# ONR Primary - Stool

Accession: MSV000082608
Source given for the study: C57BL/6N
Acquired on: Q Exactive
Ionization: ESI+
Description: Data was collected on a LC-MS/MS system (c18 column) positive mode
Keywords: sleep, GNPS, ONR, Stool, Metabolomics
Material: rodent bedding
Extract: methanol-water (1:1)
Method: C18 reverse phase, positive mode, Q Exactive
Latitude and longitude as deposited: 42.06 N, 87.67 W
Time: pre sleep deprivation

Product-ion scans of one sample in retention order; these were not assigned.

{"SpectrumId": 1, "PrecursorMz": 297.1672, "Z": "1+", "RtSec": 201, "MZ": [97.0641,121.0283,151.0389,177.0542,207.1953,232.9269,233.0603,234.0682,237.0909,265.0860,266.0880,297.1665], "h": [0.023,0.032,0.103,0.050,0.027,0.088,0.056,0.034,0.126,0.422,0.025,1.000]}

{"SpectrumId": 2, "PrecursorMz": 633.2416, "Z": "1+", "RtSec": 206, "MZ": [147.0440,163.0387,177.0544,274.1039,287.1362,288.1393,351.0861,481.1933,633.2417], "h": [0.043,0.039,0.064,0.048,1.000,0.085,0.050,0.140,0.197]}

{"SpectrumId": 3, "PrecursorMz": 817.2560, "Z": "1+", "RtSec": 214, "MZ": [145.0283,163.0389,177.0546,178.0580,321.0979,331.0810], "h": [0.194,0.103,1.000,0.061,0.041,0.060]}

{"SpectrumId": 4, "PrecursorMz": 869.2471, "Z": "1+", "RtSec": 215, "MZ": [79.0221,80.0996,107.0101,147.0437,172.0486,177.0160,177.0544,179.9525,180.1393,192.0391,193.0445,214.8671,216.0391,217.0469,259.0560,273.0764,274.0806,331.9626,333.0940,345.0941,361.0899,499.1194,531.1484,532.8787,572.6811], "h": [0.052,0.048,0.062,0.071,0.066,0.115,0.136,0.057,0.057,1.000,0.066,0.058,0.770,0.103,0.088,0.056,0.058,0.062,0.067,0.089,0.066,0.105,0.684,0.085,0.069]}

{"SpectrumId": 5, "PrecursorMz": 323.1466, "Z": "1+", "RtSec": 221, "MZ": [119.0492,147.0440,148.0471,159.0917,160.0757,177.1022,205.0493,263.0704,323.1460], "h": [0.049,1.000,0.053,0.145,0.128,0.190,0.050,0.034,0.251]}

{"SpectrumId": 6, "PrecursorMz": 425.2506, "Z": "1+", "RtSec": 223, "MZ": [57.0699,84.0063,112.1031,145.0278,145.1870,147.0444,151.0397,177.0548,292.0703,308.0663,323.0911,324.0952,351.0864,352.0897,414.2983,425.2512], "h": [0.015,0.018,0.022,0.020,0.019,0.024,0.029,0.092,0.028,0.086,0.260,0.029,0.228,0.028,0.024,1.000]}

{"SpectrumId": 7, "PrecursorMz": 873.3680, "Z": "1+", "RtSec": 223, "MZ": [433.1741,434.1805,463.1837,464.1883], "h": [0.208,0.036,1.000,0.147]}

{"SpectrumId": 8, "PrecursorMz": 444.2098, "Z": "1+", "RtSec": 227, "MZ": [72.0810,89.1073,117.0335,145.0284,146.0317,147.0338,177.0546,178.0580,179.0600,180.0625,249.1302,250.1334,265.1544,266.1577,267.1601,268.1626], "h": [0.035,0.037,0.031,0.299,0.253,0.109,0.995,1.000,0.637,0.088,0.034,0.036,0.151,0.241,0.240,0.039]}

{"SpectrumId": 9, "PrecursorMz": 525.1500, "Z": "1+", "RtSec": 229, "MZ": [55.9239,67.9249,177.0548,464.1253,497.1588,515.1703,525.1562], "h": [0.050,0.070,0.082,0.133,1.000,0.334,0.557]}

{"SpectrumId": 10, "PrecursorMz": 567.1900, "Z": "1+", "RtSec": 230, "MZ": [119.0491,137.0588,147.0441,148.0481,151.0393,177.0549,207.0650,239.0564,255.1000,281.0795,293.0804,371.1134,447.1458,473.1445,497.1591], "h": [0.044,0.032,1.000,0.038,0.119,0.039,0.047,0.030,0.037,0.050,0.051,0.130,0.051,0.033,0.035]}

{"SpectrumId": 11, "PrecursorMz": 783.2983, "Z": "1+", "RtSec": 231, "MZ": [145.0287,160.0153,177.0547,178.0583,181.0494,248.1285,265.1539,314.0362,346.0925,441.2046,595.2449], "h": [0.302,0.031,1.000,0.038,0.592,0.037,0.306,0.033,0.037,0.072,0.037]}

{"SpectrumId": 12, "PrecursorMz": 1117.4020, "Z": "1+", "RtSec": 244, "MZ": [145.0284,177.0546,178.0580,248.1278,265.1544,441.2018], "h": [0.179,1.000,0.045,0.033,0.209,0.118]}

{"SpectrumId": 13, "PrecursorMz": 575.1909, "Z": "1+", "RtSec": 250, "MZ": [137.0596,138.0631,147.0440,177.0545,187.0752,221.0808,309.1107,311.1269,312.1313], "h": [1.000,0.064,0.476,0.052,0.085,0.377,0.042,0.305,0.046]}

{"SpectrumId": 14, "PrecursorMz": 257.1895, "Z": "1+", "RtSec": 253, "MZ": [67.0546,81.0702,83.0854,85.0654,91.0541,95.0853,109.1011,117.0698,119.0855,121.0563,131.0854,140.0683,140.1424,141.0701,143.0855,145.1012,147.1167,157.1011,159.1168,165.1279,169.1006,171.1163,173.1317,183.1165,185.1322,197.1316,239.1789,257.1919], "h": [0.363,0.401,0.083,0.054,0.069,0.273,0.066,0.093,0.108,0.057,0.387,0.101,0.061,0.077,0.092,0.763,0.066,0.243,0.277,0.063,0.126,0.242,0.115,0.140,0.078,0.086,0.405,1.000]}

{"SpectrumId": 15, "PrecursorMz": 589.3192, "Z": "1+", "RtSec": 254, "MZ": [101.8997,119.0488,145.0281,147.0440,159.0225,177.0540,201.0545,221.0806,222.0847,231.8472,282.0619,316.1734,317.8722,318.3511,323.0920,325.1088,337.1064,350.0781,427.2637,436.9514,475.3271,589.3191], "h": [0.010,0.038,0.022,0.302,0.012,0.059,0.013,0.100,0.019,0.010,0.011,0.010,0.011,0.011,0.024,0.013,0.024,0.011,0.070,0.012,0.013,1.000]}

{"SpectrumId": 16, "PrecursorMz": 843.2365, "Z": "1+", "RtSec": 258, "MZ": [52.9522,64.9335,72.0060,78.8802,109.0282,144.0114,145.0285,147.0440,151.8454,153.1296,177.0547,191.0697,205.0471,221.0806,245.0829,329.0838,343.0791,344.0800,345.0953,379.0477,387.7594,437.1205,537.1370], "h": [0.033,0.037,0.037,0.034,0.059,0.038,0.070,0.370,0.047,0.043,0.466,0.073,0.876,0.193,0.038,0.261,1.000,0.046,0.084,0.049,0.043,0.163,0.223]}

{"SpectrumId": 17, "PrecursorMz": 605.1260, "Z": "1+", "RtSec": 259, "MZ": [64.9206,114.8789,145.0286,147.0438,148.0476,165.9767,177.0542,202.0571,211.9603,221.0806,301.6711,349.0728,386.1075,393.0959,408.1185,409.1215,410.1314], "h": [0.050,0.058,0.128,1.000,0.073,0.060,0.546,0.099,0.063,0.300,0.060,0.074,0.070,0.109,0.612,0.257,0.426]}

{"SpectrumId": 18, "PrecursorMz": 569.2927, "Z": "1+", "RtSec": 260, "MZ": [64.0528,89.8756,119.0490,147.0439,177.0551,181.0486,349.0697,407.2407,483.2213,569.2930], "h": [0.020,0.021,0.033,0.364,0.038,0.025,0.200,0.032,0.130,1.000]}

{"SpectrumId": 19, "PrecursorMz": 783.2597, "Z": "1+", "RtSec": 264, "MZ": [137.0597,145.0266,147.0443,177.0555,205.0475,216.8848,229.0758,230.0563,232.0708,233.0792,251.0967,269.1060,287.1160,303.9563,328.9125,333.1741,351.1853,355.1180,369.1944,369.2361,370.1996,387.2052,413.1191,451.1361,716.8502,753.8902], "h": [0.035,0.188,0.160,0.071,0.291,0.032,0.118,0.037,0.260,0.034,0.063,0.362,0.057,0.036,0.032,0.055,0.250,0.135,1.000,0.052,0.041,0.436,0.044,0.129,0.033,0.034]}

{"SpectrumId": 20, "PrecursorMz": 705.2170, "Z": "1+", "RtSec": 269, "MZ": [137.0597,145.0287,147.0446,151.0396,153.0183,177.0546,178.0585,249.0916,277.0863,278.0921,295.0976,299.1262,309.0736,309.1101,310.1193,315.0504,325.1077,326.1115,327.1221,328.1302,329.0672,331.0808,332.0865,352.0886], "h": [0.156,0.131,0.103,0.104,0.036,0.375,0.119,0.040,0.042,0.075,0.038,0.034,0.037,0.045,0.282,0.097,0.041,0.041,0.367,0.435,0.092,1.000,0.099,0.030]}

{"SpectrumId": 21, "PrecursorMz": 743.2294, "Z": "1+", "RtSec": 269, "MZ": [119.0492,147.0440,148.0474,177.0546,181.0494,205.0469,270.0502,371.1127], "h": [0.116,1.000,0.047,0.033,0.072,0.040,0.072,0.106]}

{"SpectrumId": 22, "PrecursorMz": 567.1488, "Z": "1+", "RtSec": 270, "MZ": [86.8963,107.0494,119.0497,134.0310,137.0603,147.0446,148.0475,153.0187,207.0652,314.0775,315.0855,316.0901,329.0633,432.0822,433.0895,475.1020], "h": [0.034,0.179,0.042,0.031,0.037,0.201,0.057,0.070,0.042,0.903,1.000,0.038,0.053,0.731,0.072,0.300]}

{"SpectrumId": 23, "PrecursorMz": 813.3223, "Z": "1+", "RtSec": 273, "MZ": [70.0654,119.0491,145.0282,147.0440,148.0471,175.0384,177.0544,213.0547,265.1549,335.0912,367.1176,384.3310,653.9282], "h": [0.035,0.047,0.262,1.000,0.046,0.105,0.866,0.133,0.042,0.143,0.153,0.030,0.035]}

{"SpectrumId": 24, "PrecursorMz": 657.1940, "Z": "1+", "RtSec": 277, "MZ": [72.0098,137.0598,147.0441,177.0550,221.0815,243.0638,260.0250,277.0876,309.1122,310.1145,337.1069,493.2358,616.2830,657.1939], "h": [0.046,0.069,1.000,0.049,0.295,0.091,0.046,0.065,0.231,0.051,0.350,0.054,0.048,0.576]}

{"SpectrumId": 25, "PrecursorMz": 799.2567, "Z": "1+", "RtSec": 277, "MZ": [71.0614,95.8923,137.0602,147.0438,167.0699,173.0593,175.0363,177.0535,181.0493,201.0539,204.0396,205.0472,221.0820,232.0691,355.3355,580.1367,635.2132], "h": [0.034,0.038,0.057,0.149,0.184,0.075,0.057,0.069,0.063,0.033,0.069,1.000,0.059,0.082,0.036,0.035,0.136]}

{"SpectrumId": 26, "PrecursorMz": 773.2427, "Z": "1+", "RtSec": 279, "MZ": [145.0287,147.0439,175.0368,177.0546,189.0526,204.0397,205.0471,429.1518], "h": [0.032,0.156,0.032,0.166,0.034,0.037,1.000,0.084]}

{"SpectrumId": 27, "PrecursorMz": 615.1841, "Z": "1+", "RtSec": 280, "MZ": [55.9288,77.0661,91.9088,120.0528,145.0282,146.0324,147.0439,148.0470,175.9014,177.0545,178.0584,193.9431,199.0211,369.1954,377.1764,387.2027,615.1852], "h": [0.050,0.055,0.064,0.064,0.344,0.069,1.000,0.101,0.062,0.537,0.255,0.064,0.062,0.569,0.067,0.244,0.614]}

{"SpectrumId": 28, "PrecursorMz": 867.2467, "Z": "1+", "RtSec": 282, "MZ": [67.0661,119.0487,119.8673,140.0682,147.0442,154.8779,221.0809,234.1464,243.0634,504.9436,522.5111], "h": [0.036,0.042,0.045,0.188,1.000,0.040,0.708,0.046,0.096,0.048,0.046]}

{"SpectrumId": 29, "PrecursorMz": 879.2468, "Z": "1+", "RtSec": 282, "MZ": [73.0081,109.8855,145.0285,147.0442,177.0548,221.0809,251.0910,273.0732,377.8572,595.5177,639.3993,744.2074,844.8261], "h": [0.036,0.040,0.250,0.494,1.000,0.423,0.462,0.102,0.051,0.047,0.057,0.048,0.056]}

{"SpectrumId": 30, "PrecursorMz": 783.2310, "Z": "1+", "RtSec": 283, "MZ": [147.0440,205.0473,206.0507,221.0812,230.0549,243.0627,393.0941,413.1205,437.1218], "h": [0.114,1.000,0.045,0.054,0.058,0.044,0.051,0.139,0.097]}

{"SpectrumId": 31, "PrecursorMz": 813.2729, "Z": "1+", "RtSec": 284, "MZ": [147.0442,148.0463,175.0363,177.0544,202.0598,205.0473,240.9301,251.0911,379.7661,384.0431,410.2564], "h": [0.485,0.034,0.081,0.152,0.042,1.000,0.039,0.042,0.039,0.033,0.037]}

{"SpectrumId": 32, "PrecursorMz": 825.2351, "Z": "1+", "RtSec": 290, "MZ": [147.0441,177.0549,221.0811,349.0710,350.0741,367.1187], "h": [1.000,0.033,0.465,0.491,0.031,0.041]}

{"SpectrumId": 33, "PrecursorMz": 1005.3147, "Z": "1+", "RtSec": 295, "MZ": [140.0679,141.0713,147.0438,177.0547,205.0473,221.0817,908.2397], "h": [0.319,0.074,0.233,0.064,1.000,0.059,0.054]}

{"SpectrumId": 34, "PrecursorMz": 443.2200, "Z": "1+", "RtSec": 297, "MZ": [139.1115,145.0284,147.0432,177.0547,178.0586,321.1673,407.2404,408.2441,443.2151], "h": [0.045,0.041,0.034,0.169,0.066,0.050,1.000,0.160,0.279]}

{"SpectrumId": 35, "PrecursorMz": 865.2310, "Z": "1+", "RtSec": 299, "MZ": [50.0445,98.1186,147.0442,221.0810,243.0634,343.1194], "h": [0.044,0.054,0.955,1.000,0.318,0.056]}

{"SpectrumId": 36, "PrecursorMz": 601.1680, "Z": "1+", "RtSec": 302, "MZ": [147.0437,177.0535,179.0694,186.0284,213.0522,215.0329,230.0551,231.0625,282.0869,311.3654,317.8339,393.0926,394.1006,601.1693], "h": [0.206,0.057,0.045,0.134,0.147,0.039,1.000,0.834,0.068,0.034,0.038,0.251,0.053,0.101]}

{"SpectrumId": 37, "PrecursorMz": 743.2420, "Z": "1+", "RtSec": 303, "MZ": [119.0492,137.0598,147.0441,148.0473,167.0702,181.0493,221.0809,315.0859,462.0943], "h": [0.117,0.030,1.000,0.046,0.041,0.038,0.087,0.034,0.134]}

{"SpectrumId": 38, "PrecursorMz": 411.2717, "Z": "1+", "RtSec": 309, "MZ": [147.0444,163.0388,177.0543,307.1221,325.1323,330.1397,348.1476,369.1960,370.1978,411.2713], "h": [0.042,0.017,0.007,0.029,0.038,0.007,0.006,0.015,0.008,1.000]}

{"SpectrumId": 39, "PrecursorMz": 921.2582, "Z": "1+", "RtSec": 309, "MZ": [91.0541,119.0490,137.0600,147.0440,148.0475,177.0547,221.0808,315.0865,339.0868,351.0867], "h": [0.038,0.082,0.066,1.000,0.049,0.035,0.118,0.137,0.066,0.046]}

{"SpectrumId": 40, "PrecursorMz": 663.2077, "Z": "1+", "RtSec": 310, "MZ": [119.0489,147.0440,148.0474,308.0668,351.0883,400.1168], "h": [0.103,1.000,0.042,0.174,0.154,0.036]}

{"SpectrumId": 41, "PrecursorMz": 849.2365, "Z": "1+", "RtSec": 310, "MZ": [124.1264,147.0440,165.0547,171.8882,205.7710,221.0810,243.0622,256.0694,281.9877,426.9051,496.8286,733.8599,756.9957], "h": [0.039,1.000,0.053,0.043,0.045,0.839,0.367,0.046,0.058,0.050,0.062,0.050,0.056]}

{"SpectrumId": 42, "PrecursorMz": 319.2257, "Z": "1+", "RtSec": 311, "MZ": [53.9664,95.0851,119.0844,129.8391,147.0438,301.2152,310.7217,319.2236], "h": [0.034,0.054,0.052,0.047,0.111,0.068,0.050,1.000]}

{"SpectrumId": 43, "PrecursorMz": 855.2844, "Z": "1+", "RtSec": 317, "MZ": [103.0543,105.0697,119.0493,131.0492,133.0648,147.0440,161.0596,163.0755,175.0366,179.0704,189.0531,205.0468,207.0652], "h": [0.113,0.037,0.047,1.000,0.046,0.460,0.095,0.211,0.104,0.047,0.065,0.069,0.240]}

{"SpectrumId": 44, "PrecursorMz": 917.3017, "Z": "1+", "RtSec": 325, "MZ": [105.0699,119.0492,133.0648,147.0441,148.0475,161.0597,181.0496,191.0701,207.0644,349.1064,369.1326,381.1340], "h": [0.079,0.089,0.105,1.000,0.032,0.213,0.040,0.035,0.075,0.032,0.035,0.114]}

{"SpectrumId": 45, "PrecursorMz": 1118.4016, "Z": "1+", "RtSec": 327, "MZ": [96.9554,119.0493,141.1580,147.0441,180.0038,181.0495,219.2074,245.0813,285.1472,367.1186,399.1432,1062.9392], "h": [0.052,0.059,0.053,1.000,0.048,0.057,0.060,0.851,0.052,0.066,0.106,0.070]}

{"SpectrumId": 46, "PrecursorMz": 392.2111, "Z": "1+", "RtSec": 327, "MZ": [195.0693,199.0643,201.0788,204.0717,211.0645,213.0797,220.9359,229.0748,231.0903,243.0906,247.0856,261.1006,333.1721,334.1767,351.1847,352.1870,369.1512,369.1952,370.2016,392.2109], "h": [0.048,0.043,0.035,0.030,0.041,0.430,0.032,0.627,0.292,0.408,0.340,0.118,0.386,0.033,1.000,0.042,0.046,0.896,0.063,0.053]}

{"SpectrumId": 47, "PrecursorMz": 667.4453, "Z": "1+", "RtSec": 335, "MZ": [97.0397,110.8549,165.1426,226.2884,241.1116,259.1213,353.1999,354.2038,371.2094,372.2141], "h": [0.055,0.068,0.053,0.062,0.313,0.227,1.000,0.223,0.560,0.089]}

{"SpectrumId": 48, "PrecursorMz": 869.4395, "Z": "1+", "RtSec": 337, "MZ": [276.0837,446.2144,447.2177], "h": [0.338,1.000,0.116]}

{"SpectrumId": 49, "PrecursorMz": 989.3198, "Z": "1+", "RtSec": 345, "MZ": [105.0698,133.0646,147.0440,161.0597,162.0629,175.0368,184.0497,189.0522,191.0699,193.0860,205.0472,207.0647,215.0679,380.1238], "h": [0.217,0.301,0.262,1.000,0.060,0.131,0.051,0.100,0.069,0.172,0.138,0.185,0.033,0.033]}

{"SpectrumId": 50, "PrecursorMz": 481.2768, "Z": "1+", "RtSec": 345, "MZ": [142.0306,188.8501,276.9905,319.2239,481.2753], "h": [0.064,0.063,0.070,1.000,0.709]}

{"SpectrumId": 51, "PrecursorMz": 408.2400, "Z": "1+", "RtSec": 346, "MZ": [53.9742,84.0447,90.9774,102.0554,128.0348,130.0500,148.0608,165.7968,257.0365,267.0905,285.1024,349.1680,367.1830,408.2450], "h": [0.154,0.181,0.178,0.285,0.156,0.204,0.289,0.150,0.170,0.220,0.226,0.339,0.349,1.000]}
